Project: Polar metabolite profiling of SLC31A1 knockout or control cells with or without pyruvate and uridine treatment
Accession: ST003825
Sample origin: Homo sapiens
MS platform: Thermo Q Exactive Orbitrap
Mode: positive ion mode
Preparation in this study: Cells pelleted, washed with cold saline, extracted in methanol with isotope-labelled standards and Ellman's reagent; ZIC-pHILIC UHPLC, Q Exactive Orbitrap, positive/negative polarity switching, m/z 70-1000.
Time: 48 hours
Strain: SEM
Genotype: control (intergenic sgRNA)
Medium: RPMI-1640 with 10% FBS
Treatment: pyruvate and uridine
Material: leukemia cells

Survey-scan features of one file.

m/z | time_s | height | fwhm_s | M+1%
95.013 | 530 | 2.6e5 | 16 | -
255.016 | 530 | 2.4e5 | 9 | -
426.123 | 530 | 2.1e5 | 42 | -
312.092 | 530 | 1.8e5 | 36 | -
289.053 | 530 | 1.7e5 | 34 | -
156.029 | 530 | 1.6e5 | 19 | -
276.998 | 530 | 1.6e5 | 18 | -
270.054 | 530 | 1.5e5 | 30 | -
318.092 | 530 | 1.4e5 | 10 | -
430.063 | 530 | 1.4e5 | 18 | -
405.207 | 530 | 1.3e5 | 16 | -
436.106 | 530 | 1.3e5 | 33 | -
373.036 | 530 | 1.3e5 | 16 | -
307.065 | 530 | 1.3e5 | 18 | -
234.061 | 530 | 1.2e5 | 27 | -
387.102 | 530 | 1.1e5 | 18 | -
227.055 | 530 | 1.1e5 | 22 | -
491.099 | 530 | 1.0e5 | 16 | -
500.055 | 530 | 9.6e4 | 10 | -
421.107 | 530 | 9.5e4 | 10 | -
323.060 | 530 | 9.1e4 | 16 | -
598.099 | 530 | 9.0e4 | 7 | -
359.058 | 530 | 8.7e4 | 53 | -
290.086 | 530 | 8.3e4 | 50 | -
344.096 | 530 | 7.7e4 | 28 | -
406.097 | 530 | 7.6e4 | 15 | -
404.128 | 530 | 6.8e4 | 52 | -
279.049 | 530 | 5.5e4 | 10 | -
218.066 | 532 | 2.3e5 | 33 | -
264.071 | 532 | 2.2e5 | 13 | -
435.018 | 532 | 1.4e5 | 15 | -
205.082 | 532 | 1.2e5 | 24 | -
115.050 | 532 | 7.0e4 | 30 | -
206.066 | 533 | 2.5e5 | 18 | -
288.069 | 533 | 2.5e5 | 13 | -
98.984 | 533 | 2.5e5 | 9 | -
97.027 | 533 | 2.1e5 | 15 | -
458.085 | 533 | 1.8e5 | 22 | -
258.054 | 533 | 1.6e5 | 19 | -
398.127 | 533 | 1.6e5 | 98 | -
